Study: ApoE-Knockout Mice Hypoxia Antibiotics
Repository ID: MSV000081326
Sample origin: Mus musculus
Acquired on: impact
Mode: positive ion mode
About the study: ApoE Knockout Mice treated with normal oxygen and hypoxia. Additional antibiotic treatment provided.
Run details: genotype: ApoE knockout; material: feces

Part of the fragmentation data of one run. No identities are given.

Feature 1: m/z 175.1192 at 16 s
Masse 102.942 Int. 23
Masse 104.941 Int. 25
Masse 110.095 Int. 21
Masse 114.058 Int. 23
Masse 118.921 Int. 28
Masse 120.953 Int. 41
Masse 130.102 Int. 25
Masse 132.948 Int. 23
Masse 136.933 Int. 19
Masse 138.963 Int. 60
Masse 140.958 Int. 16
Masse 154.940 Int. 19
Masse 156.974 Int. 100
Masse 157.978 Int. 18
Masse 172.950 Int. 23

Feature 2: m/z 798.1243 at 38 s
Masse 160.076 Int. 100
Masse 161.078 Int. 13
Masse 177.104 Int. 8
Masse 622.025 Int. 13

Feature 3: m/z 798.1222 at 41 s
Masse 160.076 Int. 100
Masse 161.080 Int. 11
Masse 177.101 Int. 15
Masse 622.028 Int. 12

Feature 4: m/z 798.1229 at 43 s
Masse 138.052 Int. 13
Masse 144.059 Int. 9
Masse 160.075 Int. 100
Masse 160.106 Int. 10
Masse 177.102 Int. 13
Masse 251.073 Int. 10
Masse 309.006 Int. 9
Masse 342.072 Int. 11
Masse 423.030 Int. 9
Masse 474.048 Int. 9
Masse 483.079 Int. 9
Masse 550.083 Int. 9
Masse 573.555 Int. 9
Masse 616.953 Int. 10
Masse 622.022 Int. 25
Masse 628.836 Int. 10
Masse 678.119 Int. 12
Masse 690.941 Int. 9

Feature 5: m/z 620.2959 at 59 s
Masse 269.937 Int. 5
Masse 289.944 Int. 12
Masse 329.955 Int. 7
Masse 331.954 Int. 19
Masse 351.961 Int. 9
Masse 353.952 Int. 5
Masse 393.971 Int. 24
Masse 395.968 Int. 5
Masse 413.977 Int. 13
Masse 415.973 Int. 15
Masse 455.987 Int. 20
Masse 457.985 Int. 8
Masse 475.993 Int. 21
Masse 477.989 Int. 39
Masse 540.005 Int. 100
Masse 541.008 Int. 12
Masse 558.016 Int. 27
Masse 559.021 Int. 6

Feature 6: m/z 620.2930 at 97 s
Masse 125.991 Int. 6
Masse 289.943 Int. 9
Masse 290.929 Int. 7
Masse 291.939 Int. 6
Masse 331.953 Int. 13
Masse 333.950 Int. 6
Masse 351.961 Int. 10
Masse 353.957 Int. 6
Masse 393.971 Int. 23
Masse 413.978 Int. 14
Masse 415.972 Int. 14
Masse 455.987 Int. 23
Masse 457.983 Int. 8
Masse 475.992 Int. 26
Masse 477.990 Int. 45
Masse 540.006 Int. 100
Masse 541.008 Int. 8
Masse 558.016 Int. 36

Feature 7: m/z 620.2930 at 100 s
Masse 269.937 Int. 8
Masse 289.942 Int. 10
Masse 329.959 Int. 7
Masse 331.953 Int. 17
Masse 333.949 Int. 6
Masse 351.959 Int. 13
Masse 353.956 Int. 9
Masse 373.966 Int. 8
Masse 393.970 Int. 33
Masse 413.978 Int. 17
Masse 415.973 Int. 19
Masse 455.988 Int. 24
Masse 457.982 Int. 9
Masse 475.992 Int. 31
Masse 477.989 Int. 44
Masse 540.006 Int. 100
Masse 541.007 Int. 12
Masse 558.016 Int. 41

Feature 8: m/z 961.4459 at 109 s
Masse 230.113 Int. 50
Masse 231.121 Int. 16
Masse 329.182 Int. 38
Masse 346.122 Int. 19
Masse 502.177 Int. 19
Masse 520.193 Int. 37
Masse 521.186 Int. 13
Masse 615.261 Int. 23
Masse 616.260 Int. 20
Masse 619.255 Int. 14
Masse 620.260 Int. 12
Masse 633.272 Int. 62
Masse 634.271 Int. 21
Masse 714.327 Int. 18
Masse 715.322 Int. 14
Masse 732.339 Int. 100
Masse 733.341 Int. 22
Masse 961.444 Int. 42

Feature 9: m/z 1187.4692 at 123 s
Masse 337.252 Int. 12
Masse 460.251 Int. 21
Masse 462.267 Int. 100
Masse 463.270 Int. 21
Masse 478.261 Int. 51
Masse 479.264 Int. 18
Masse 480.276 Int. 69
Masse 481.280 Int. 12
Masse 496.272 Int. 24
Masse 498.287 Int. 58
Masse 499.291 Int. 13
Masse 514.281 Int. 31
Masse 515.285 Int. 9
Masse 516.297 Int. 15
Masse 1011.558 Int. 11
Masse 1029.572 Int. 15
Masse 1030.570 Int. 8
Masse 1031.583 Int. 11

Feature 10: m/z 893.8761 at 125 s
Masse 319.241 Int. 4
Masse 337.252 Int. 20
Masse 338.256 Int. 6
Masse 462.266 Int. 100
Masse 463.269 Int. 29
Masse 464.270 Int. 8
Masse 480.276 Int. 38
Masse 481.280 Int. 14
Masse 498.287 Int. 25
Masse 499.290 Int. 9
Masse 516.296 Int. 4

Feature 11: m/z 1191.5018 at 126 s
Masse 337.254 Int. 12
Masse 338.256 Int. 4
Masse 462.267 Int. 100
Masse 463.269 Int. 29
Masse 464.269 Int. 10
Masse 480.277 Int. 75
Masse 481.279 Int. 21
Masse 482.278 Int. 8
Masse 498.287 Int. 59
Masse 499.290 Int. 20
Masse 500.288 Int. 5
Masse 516.297 Int. 15
Masse 517.299 Int. 5
Masse 1013.577 Int. 11
Masse 1014.580 Int. 7
Masse 1031.585 Int. 12
Masse 1032.595 Int. 7
Masse 1111.542 Int. 7

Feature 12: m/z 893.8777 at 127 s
Masse 208.064 Int. 5
Masse 337.252 Int. 18
Masse 338.255 Int. 7
Masse 462.266 Int. 100
Masse 463.268 Int. 33
Masse 464.267 Int. 7
Masse 480.277 Int. 40
Masse 481.279 Int. 14
Masse 498.286 Int. 24
Masse 499.287 Int. 7
Masse 516.300 Int. 7

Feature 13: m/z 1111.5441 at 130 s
Masse 187.108 Int. 22
Masse 204.088 Int. 5
Masse 337.252 Int. 20
Masse 338.256 Int. 6
Masse 447.225 Int. 8
Masse 460.249 Int. 6
Masse 462.267 Int. 100
Masse 463.269 Int. 37
Masse 464.268 Int. 12
Masse 478.258 Int. 6
Masse 480.277 Int. 84
Masse 481.280 Int. 22
Masse 498.287 Int. 40
Masse 499.289 Int. 15
Masse 516.295 Int. 7
Masse 517.300 Int. 5
Masse 1031.586 Int. 6
Masse 1032.578 Int. 6

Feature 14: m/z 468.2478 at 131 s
Masse 124.071 Int. 7
Masse 143.082 Int. 5
Masse 145.101 Int. 7
Masse 166.085 Int. 11
Masse 179.094 Int. 5
Masse 180.104 Int. 7
Masse 211.122 Int. 5
Masse 251.181 Int. 7
Masse 269.189 Int. 5
Masse 271.144 Int. 10
Masse 285.158 Int. 25
Masse 286.164 Int. 9
Masse 297.121 Int. 8
Masse 343.164 Int. 28
Masse 344.172 Int. 100
Masse 345.177 Int. 39
Masse 466.205 Int. 5
Masse 468.251 Int. 6

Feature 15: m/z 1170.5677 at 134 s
Masse 343.166 Int. 12
Masse 591.317 Int. 100
Masse 592.319 Int. 36
Masse 593.330 Int. 37
Masse 594.332 Int. 9

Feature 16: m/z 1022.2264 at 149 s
Masse 109.102 Int. 9
Masse 133.099 Int. 18
Masse 140.076 Int. 10
Masse 337.245 Int. 16
Masse 338.250 Int. 11
Masse 345.271 Int. 10
Masse 353.184 Int. 8
Masse 355.261 Int. 96
Masse 356.263 Int. 33
Masse 373.273 Int. 100
Masse 374.275 Int. 30
Masse 375.281 Int. 8
Masse 391.287 Int. 20
Masse 393.299 Int. 9
Masse 465.245 Int. 9
Masse 747.506 Int. 10
Masse 820.436 Int. 9
Masse 821.437 Int. 11

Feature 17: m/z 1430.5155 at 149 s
Masse 355.262 Int. 51
Masse 356.268 Int. 11
Masse 373.274 Int. 100
Masse 374.276 Int. 33
Masse 375.279 Int. 7
Masse 391.283 Int. 30
Masse 392.286 Int. 7
Masse 817.577 Int. 13
Masse 818.588 Int. 9

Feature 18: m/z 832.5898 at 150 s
Masse 245.153 Int. 8
Masse 271.169 Int. 11
Masse 335.237 Int. 21
Masse 336.240 Int. 6
Masse 353.247 Int. 100
Masse 354.250 Int. 30
Masse 355.262 Int. 26
Masse 371.258 Int. 54
Masse 372.261 Int. 15
Masse 373.272 Int. 27
Masse 374.277 Int. 8
Masse 389.269 Int. 74
Masse 390.271 Int. 22
Masse 391.279 Int. 10
Masse 407.278 Int. 20
Masse 408.282 Int. 7
Masse 424.305 Int. 22
Masse 429.260 Int. 6

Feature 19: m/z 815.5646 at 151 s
Masse 159.117 Int. 5
Masse 335.237 Int. 6
Masse 337.253 Int. 12
Masse 353.248 Int. 25
Masse 354.250 Int. 6
Masse 355.264 Int. 100
Masse 356.266 Int. 16
Masse 371.258 Int. 35
Masse 372.261 Int. 8
Masse 373.274 Int. 75
Masse 374.277 Int. 12
Masse 389.268 Int. 17
Masse 390.271 Int. 4
Masse 391.284 Int. 21
Masse 407.279 Int. 9

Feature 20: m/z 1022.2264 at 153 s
Masse 337.253 Int. 6
Masse 355.263 Int. 68
Masse 356.266 Int. 16
Masse 373.274 Int. 100
Masse 374.277 Int. 22
Masse 391.284 Int. 67
Masse 392.288 Int. 15
Masse 817.579 Int. 4

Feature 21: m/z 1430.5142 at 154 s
Masse 337.252 Int. 7
Masse 355.264 Int. 42
Masse 356.266 Int. 12
Masse 373.273 Int. 99
Masse 374.276 Int. 28
Masse 375.279 Int. 7
Masse 391.284 Int. 100
Masse 392.287 Int. 32
Masse 393.290 Int. 5
Masse 817.578 Int. 20
Masse 818.583 Int. 14

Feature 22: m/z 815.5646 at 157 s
Masse 353.247 Int. 4
Masse 355.264 Int. 34
Masse 356.266 Int. 6
Masse 373.274 Int. 100
Masse 374.277 Int. 16

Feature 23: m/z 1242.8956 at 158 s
Masse 355.264 Int. 8
Masse 373.275 Int. 100
Masse 374.278 Int. 24
Masse 391.284 Int. 9
Masse 426.322 Int. 29
Masse 427.325 Int. 7
Masse 799.570 Int. 4
Masse 817.582 Int. 24
Masse 818.584 Int. 12

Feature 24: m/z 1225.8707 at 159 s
Masse 355.265 Int. 61
Masse 356.267 Int. 14
Masse 373.275 Int. 100
Masse 374.278 Int. 44
Masse 391.285 Int. 8
Masse 799.570 Int. 7
Masse 817.582 Int. 27
Masse 818.584 Int. 14

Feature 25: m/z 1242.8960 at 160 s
Masse 355.264 Int. 39
Masse 356.266 Int. 7
Masse 373.275 Int. 100
Masse 374.277 Int. 24
Masse 391.285 Int. 12
Masse 426.322 Int. 71
Masse 427.324 Int. 15
Masse 799.570 Int. 5
Masse 817.581 Int. 33
Masse 818.583 Int. 17

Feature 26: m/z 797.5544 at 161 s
Masse 337.254 Int. 6
Masse 353.247 Int. 11
Masse 355.263 Int. 100
Masse 356.267 Int. 20
Masse 357.274 Int. 6
Masse 371.257 Int. 11
Masse 373.273 Int. 33
Masse 374.276 Int. 12
Masse 389.268 Int. 14

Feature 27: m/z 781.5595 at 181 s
Masse 184.073 Int. 49
Masse 215.180 Int. 18
Masse 242.157 Int. 27
Masse 268.262 Int. 74
Masse 280.262 Int. 18
Masse 288.165 Int. 18
Masse 309.256 Int. 51
Masse 310.263 Int. 20
Masse 318.303 Int. 36
Masse 337.253 Int. 28
Masse 355.264 Int. 100
Masse 356.264 Int. 23
Masse 357.272 Int. 16
Masse 373.276 Int. 77
Masse 374.276 Int. 27
Masse 391.285 Int. 36
Masse 392.290 Int. 20
Masse 468.304 Int. 16

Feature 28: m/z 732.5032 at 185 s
Masse 184.074 Int. 14
Masse 282.279 Int. 18
Masse 300.290 Int. 24
Masse 301.293 Int. 6
Masse 318.301 Int. 100
Masse 319.303 Int. 22

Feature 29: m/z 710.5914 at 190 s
Masse 282.278 Int. 12
Masse 300.289 Int. 17
Masse 318.300 Int. 100
Masse 319.303 Int. 19

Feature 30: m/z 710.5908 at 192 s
Masse 282.279 Int. 12
Masse 300.289 Int. 25
Masse 318.300 Int. 100
Masse 319.303 Int. 20

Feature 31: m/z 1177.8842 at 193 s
Masse 339.269 Int. 10
Masse 357.281 Int. 100
Masse 358.283 Int. 56
Masse 359.286 Int. 5
Masse 375.290 Int. 35
Masse 376.293 Int. 8
Masse 767.580 Int. 4
Masse 785.592 Int. 27
Masse 786.595 Int. 14

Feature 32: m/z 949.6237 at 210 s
Masse 104.106 Int. 4
Masse 184.074 Int. 100
Masse 185.076 Int. 6
Masse 496.340 Int. 70
Masse 497.343 Int. 22

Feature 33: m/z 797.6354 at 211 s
Masse 104.107 Int. 11
Masse 184.074 Int. 100
Masse 185.077 Int. 5
Masse 478.329 Int. 4
Masse 496.340 Int. 62
Masse 497.341 Int. 14

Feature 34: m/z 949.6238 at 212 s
Masse 104.107 Int. 10
Masse 184.074 Int. 53
Masse 478.329 Int. 5
Masse 496.339 Int. 100
Masse 497.343 Int. 23
Masse 498.344 Int. 5

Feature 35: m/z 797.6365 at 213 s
Masse 104.107 Int. 26
Masse 184.074 Int. 88
Masse 185.078 Int. 7
Masse 478.328 Int. 7
Masse 496.339 Int. 100
Masse 497.342 Int. 27
Masse 498.343 Int. 5

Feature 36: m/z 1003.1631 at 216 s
Masse 104.107 Int. 38
Masse 184.074 Int. 38
Masse 459.247 Int. 26
Masse 460.252 Int. 6
Masse 478.331 Int. 6
Masse 496.339 Int. 100
Masse 497.343 Int. 27
Masse 508.338 Int. 9
Masse 518.321 Int. 69
Masse 519.323 Int. 22
Masse 520.324 Int. 5
Masse 991.670 Int. 13
Masse 992.676 Int. 8

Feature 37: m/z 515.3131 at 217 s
Masse 104.107 Int. 39
Masse 146.982 Int. 21
Masse 313.273 Int. 28
Masse 459.248 Int. 100
Masse 460.251 Int. 13
Masse 478.331 Int. 5

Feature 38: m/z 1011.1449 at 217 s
Masse 104.107 Int. 46
Masse 459.249 Int. 44
Masse 460.249 Int. 8
Masse 496.339 Int. 7
Masse 510.356 Int. 5
Masse 518.321 Int. 100
Masse 519.325 Int. 24
Masse 520.336 Int. 4
Masse 1011.145 Int. 11

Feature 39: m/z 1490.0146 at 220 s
Masse 104.107 Int. 10
Masse 184.074 Int. 13
Masse 496.340 Int. 100
Masse 497.343 Int. 31
Masse 498.345 Int. 6
Masse 991.671 Int. 37
Masse 992.674 Int. 26
Masse 993.675 Int. 8

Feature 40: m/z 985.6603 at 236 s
Masse 104.107 Int. 49
Masse 184.074 Int. 45
Masse 185.077 Int. 4
Masse 473.261 Int. 46
Masse 474.273 Int. 5
Masse 504.294 Int. 6
Masse 504.349 Int. 9
Masse 510.355 Int. 23
Masse 522.353 Int. 100
Masse 523.357 Int. 40
Masse 524.357 Int. 5
Masse 532.335 Int. 77
Masse 533.341 Int. 25
Masse 534.341 Int. 6
Masse 544.332 Int. 7

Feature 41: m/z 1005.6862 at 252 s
Masse 104.107 Int. 5
Masse 184.074 Int. 100
Masse 185.077 Int. 5
Masse 341.305 Int. 7
Masse 482.324 Int. 6
Masse 506.361 Int. 4
Masse 524.370 Int. 80
Masse 525.373 Int. 20

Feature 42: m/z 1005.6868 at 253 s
Masse 104.107 Int. 9
Masse 184.075 Int. 58
Masse 524.371 Int. 100
Masse 525.374 Int. 23
Masse 526.377 Int. 4

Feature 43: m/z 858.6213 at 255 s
Masse 216.064 Int. 7
Masse 310.312 Int. 9
Masse 341.305 Int. 100
Masse 342.309 Int. 19
Masse 421.268 Int. 9
Masse 464.312 Int. 16
Masse 465.313 Int. 4
Masse 482.323 Int. 45
Masse 483.325 Int. 13

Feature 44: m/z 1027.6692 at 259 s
Masse 104.106 Int. 26
Masse 184.073 Int. 8
Masse 487.279 Int. 29
Masse 488.284 Int. 6
Masse 524.368 Int. 32
Masse 525.374 Int. 6
Masse 546.352 Int. 100
Masse 547.355 Int. 24
Masse 548.363 Int. 12

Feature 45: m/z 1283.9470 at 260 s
Masse 104.107 Int. 8
Masse 184.074 Int. 100
Masse 185.077 Int. 6
Masse 524.371 Int. 32
Masse 525.376 Int. 11
Masse 758.568 Int. 15
Masse 759.573 Int. 6
Masse 760.582 Int. 19
Masse 761.589 Int. 8
Masse 1281.928 Int. 6
Masse 1283.947 Int. 10

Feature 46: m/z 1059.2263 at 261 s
Masse 104.107 Int. 38
Masse 184.074 Int. 40
Masse 487.279 Int. 23
Masse 488.284 Int. 6
Masse 506.360 Int. 6
Masse 524.370 Int. 100
Masse 525.374 Int. 34
Masse 526.377 Int. 8
Masse 538.387 Int. 4
Masse 546.352 Int. 78
Masse 547.355 Int. 23
Masse 548.355 Int. 5
Masse 1047.735 Int. 13
Masse 1048.734 Int. 9

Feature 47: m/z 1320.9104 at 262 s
Masse 86.097 Int. 4
Masse 104.108 Int. 27
Masse 184.073 Int. 22
Masse 487.281 Int. 12
Masse 524.371 Int. 100
Masse 525.372 Int. 32
Masse 526.373 Int. 7
Masse 538.385 Int. 4
Masse 539.388 Int. 4
Masse 546.352 Int. 65
Masse 547.356 Int. 16
Masse 548.361 Int. 8
Masse 627.470 Int. 5
Masse 1047.733 Int. 27
Masse 1048.740 Int. 22
Masse 1049.744 Int. 5
Masse 1069.720 Int. 16
Masse 1070.721 Int. 12

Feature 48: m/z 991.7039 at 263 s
Masse 104.107 Int. 13
Masse 184.074 Int. 35
Masse 506.357 Int. 6
Masse 524.370 Int. 100
Masse 525.372 Int. 26
Masse 526.377 Int. 6

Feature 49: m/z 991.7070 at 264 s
Masse 104.107 Int. 16
Masse 184.073 Int. 34
Masse 506.359 Int. 5
Masse 524.370 Int. 100
Masse 525.373 Int. 35
Masse 526.378 Int. 9

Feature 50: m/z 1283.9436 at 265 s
Masse 104.107 Int. 6
Masse 184.074 Int. 100
Masse 185.077 Int. 6
Masse 524.371 Int. 36
Masse 525.373 Int. 11
Masse 758.565 Int. 16
Masse 759.570 Int. 7
Masse 760.583 Int. 16
Masse 761.587 Int. 6
Masse 1281.933 Int. 6
Masse 1283.944 Int. 9

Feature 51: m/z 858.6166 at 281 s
Masse 104.107 Int. 35
Masse 501.295 Int. 63
Masse 502.295 Int. 20
Masse 560.366 Int. 100
Masse 561.370 Int. 31
Masse 562.373 Int. 10

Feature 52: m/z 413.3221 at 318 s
Masse 86.097 Int. 8
Masse 95.086 Int. 9
Masse 105.066 Int. 8
Masse 106.068 Int. 8
Masse 107.084 Int. 13
Masse 109.090 Int. 8
Masse 123.117 Int. 11
Masse 133.030 Int. 9
Masse 151.150 Int. 8
Masse 155.013 Int. 11
Masse 161.129 Int. 10
Masse 174.994 Int. 7
Masse 175.158 Int. 10
Masse 188.988 Int. 8
Masse 189.174 Int. 8
Masse 315.177 Int. 7
Masse 341.281 Int. 8
Masse 413.324 Int. 100

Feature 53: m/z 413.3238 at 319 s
Masse 93.071 Int. 6
Masse 97.106 Int. 7
Masse 98.988 Int. 5
Masse 119.087 Int. 6
Masse 135.122 Int. 5
Masse 145.099 Int. 5
Masse 158.110 Int. 6
Masse 159.093 Int. 5
Masse 175.108 Int. 7
Masse 184.076 Int. 11
Masse 193.156 Int. 6
Masse 206.168 Int. 5
Masse 254.124 Int. 6
Masse 294.284 Int. 5
Masse 306.358 Int. 5
Masse 325.268 Int. 5
Masse 399.174 Int. 5
Masse 413.323 Int. 100

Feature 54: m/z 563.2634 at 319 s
Masse 104.110 Int. 4
Masse 184.072 Int. 18
Masse 203.020 Int. 3
Masse 252.274 Int. 4
Masse 258.108 Int. 2
Masse 263.902 Int. 2
Masse 264.267 Int. 13
Masse 265.270 Int. 4
Masse 282.283 Int. 3
Masse 421.381 Int. 2
Masse 422.371 Int. 2
Masse 445.233 Int. 2
Masse 485.231 Int. 2
Masse 490.231 Int. 3
Masse 504.249 Int. 11
Masse 505.189 Int. 2
Masse 505.255 Int. 5
Masse 563.264 Int. 100

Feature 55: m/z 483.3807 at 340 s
Masse 82.076 Int. 4
Masse 117.074 Int. 4
Masse 130.086 Int. 3
Masse 165.094 Int. 5
Masse 213.127 Int. 3
Masse 213.914 Int. 3
Masse 221.148 Int. 3
Masse 225.056 Int. 3
Masse 252.188 Int. 3
Masse 315.208 Int. 5
Masse 321.279 Int. 6
Masse 454.361 Int. 3
Masse 465.365 Int. 3
Masse 481.322 Int. 5
Masse 481.358 Int. 4
Masse 483.381 Int. 100

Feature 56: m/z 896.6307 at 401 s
Masse 165.091 Int. 8
Masse 252.268 Int. 8
Masse 264.268 Int. 9
Masse 265.257 Int. 7
Masse 272.258 Int. 12
Masse 282.280 Int. 54
Masse 283.285 Int. 7
Masse 300.291 Int. 23
Masse 318.305 Int. 9
Masse 518.504 Int. 13
Masse 536.506 Int. 18
Masse 537.510 Int. 7
Masse 554.514 Int. 100
Masse 555.517 Int. 39
Masse 556.516 Int. 9
Masse 572.523 Int. 57
Masse 573.528 Int. 24
Masse 574.527 Int. 10

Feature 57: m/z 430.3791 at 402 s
Masse 136.088 Int. 5
Masse 137.096 Int. 5
Masse 149.098 Int. 4
Masse 164.084 Int. 28
Masse 165.091 Int. 100
Masse 166.095 Int. 12
Masse 177.091 Int. 9
Masse 191.106 Int. 5
Masse 205.123 Int. 9
Masse 430.380 Int. 12

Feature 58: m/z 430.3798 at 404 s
Masse 136.089 Int. 5
Masse 137.097 Int. 4
Masse 149.096 Int. 5
Masse 163.113 Int. 7
Masse 164.084 Int. 33
Masse 165.092 Int. 100
Masse 166.095 Int. 11
Masse 177.093 Int. 7
Masse 191.108 Int. 5
Masse 205.122 Int. 14
Masse 430.378 Int. 11

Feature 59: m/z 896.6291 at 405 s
Masse 247.239 Int. 5
Masse 264.268 Int. 6
Masse 265.255 Int. 14
Masse 272.263 Int. 14
Masse 282.280 Int. 47
Masse 283.283 Int. 6
Masse 300.288 Int. 14
Masse 301.292 Int. 7
Masse 314.270 Int. 5
Masse 518.490 Int. 5
Masse 536.504 Int. 12
Masse 537.504 Int. 9
Masse 554.425 Int. 9
Masse 554.514 Int. 100
Masse 555.517 Int. 34
Masse 556.518 Int. 11
Masse 572.522 Int. 64
Masse 573.529 Int. 15

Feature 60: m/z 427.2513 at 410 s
Masse 164.083 Int. 30
Masse 164.986 Int. 25
Masse 165.092 Int. 100
Masse 179.002 Int. 19
Masse 180.981 Int. 23
Masse 194.995 Int. 24
Masse 197.012 Int. 63
Masse 205.122 Int. 23
Masse 213.007 Int. 55
Masse 214.987 Int. 38
Masse 217.001 Int. 26
Masse 229.002 Int. 49
Masse 231.019 Int. 21
Masse 232.996 Int. 59
Masse 247.012 Int. 62
Masse 265.072 Int. 25
Masse 281.072 Int. 23
Masse 427.251 Int. 25

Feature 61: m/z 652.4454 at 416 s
Masse 218.154 Int. 100
Masse 219.158 Int. 20
Masse 435.300 Int. 88
Masse 436.303 Int. 21
Masse 437.304 Int. 6

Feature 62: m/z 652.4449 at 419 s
Masse 178.121 Int. 7
Masse 179.126 Int. 4
Masse 189.115 Int. 4
Masse 218.155 Int. 100
Masse 219.156 Int. 9
Masse 220.162 Int. 6
Masse 252.271 Int. 5
Masse 264.276 Int. 4
Masse 268.307 Int. 5
Masse 284.298 Int. 6
Masse 298.211 Int. 4
Masse 435.300 Int. 79
Masse 436.301 Int. 25
Masse 634.651 Int. 5
Masse 637.408 Int. 4

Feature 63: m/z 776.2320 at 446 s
Masse 184.074 Int. 20
Masse 223.064 Int. 43
Masse 225.042 Int. 22
Masse 285.010 Int. 26
Masse 297.082 Int. 27
Masse 299.063 Int. 74
Masse 300.062 Int. 21
Masse 303.019 Int. 18
Masse 341.019 Int. 22
Masse 355.071 Int. 100
Masse 356.071 Int. 35
Masse 357.067 Int. 23
Masse 359.028 Int. 46
Masse 360.027 Int. 16
Masse 371.101 Int. 31
Masse 373.080 Int. 30
Masse 429.089 Int. 34
Masse 430.088 Int. 17

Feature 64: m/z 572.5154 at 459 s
Masse 109.101 Int. 14
Masse 137.146 Int. 10
Masse 236.248 Int. 13
Masse 238.251 Int. 18
Masse 250.252 Int. 100
Masse 251.259 Int. 23
Masse 264.266 Int. 36
Masse 265.265 Int. 27
Masse 268.261 Int. 18
Masse 269.267 Int. 10
Masse 280.265 Int. 11
Masse 282.280 Int. 76
Masse 283.282 Int. 23
Masse 300.289 Int. 10
Masse 536.511 Int. 21
Masse 537.504 Int. 10
Masse 554.513 Int. 31
Masse 555.521 Int. 11

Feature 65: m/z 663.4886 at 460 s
Masse 95.090 Int. 9
Masse 105.076 Int. 11
Masse 128.031 Int. 9
Masse 234.151 Int. 22
Masse 250.251 Int. 20
Masse 264.263 Int. 11
Masse 270.179 Int. 10
Masse 339.191 Int. 9
Masse 421.265 Int. 19
Masse 422.274 Int. 25
Masse 523.471 Int. 50
Masse 524.483 Int. 11
Masse 532.410 Int. 12
Masse 558.433 Int. 13
Masse 576.459 Int. 15
Masse 594.503 Int. 29
Masse 645.463 Int. 19
Masse 663.491 Int. 100

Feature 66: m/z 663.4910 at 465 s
Masse 135.120 Int. 10
Masse 143.086 Int. 10
Masse 161.129 Int. 11
Masse 177.127 Int. 10
Masse 234.144 Int. 17
Masse 268.261 Int. 14
Masse 300.262 Int. 10
Masse 334.223 Int. 11
Masse 421.262 Int. 25
Masse 422.268 Int. 13
Masse 523.470 Int. 40
Masse 525.475 Int. 11
Masse 576.458 Int. 13
Masse 594.507 Int. 57
Masse 595.509 Int. 19
Masse 646.489 Int. 11
Masse 661.561 Int. 11
Masse 663.487 Int. 100

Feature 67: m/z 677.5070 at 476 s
Masse 149.103 Int. 8
Masse 184.073 Int. 100
Masse 185.075 Int. 9
Masse 326.275 Int. 8
Masse 435.283 Int. 13
Masse 439.202 Int. 19
Masse 495.267 Int. 41
Masse 497.262 Int. 8
Masse 551.331 Int. 28
Masse 590.479 Int. 23
Masse 591.482 Int. 9
Masse 592.481 Int. 9
Masse 607.391 Int. 29
Masse 608.392 Int. 9
Masse 647.485 Int. 8
Masse 659.503 Int. 9
Masse 663.451 Int. 15
Masse 677.507 Int. 93
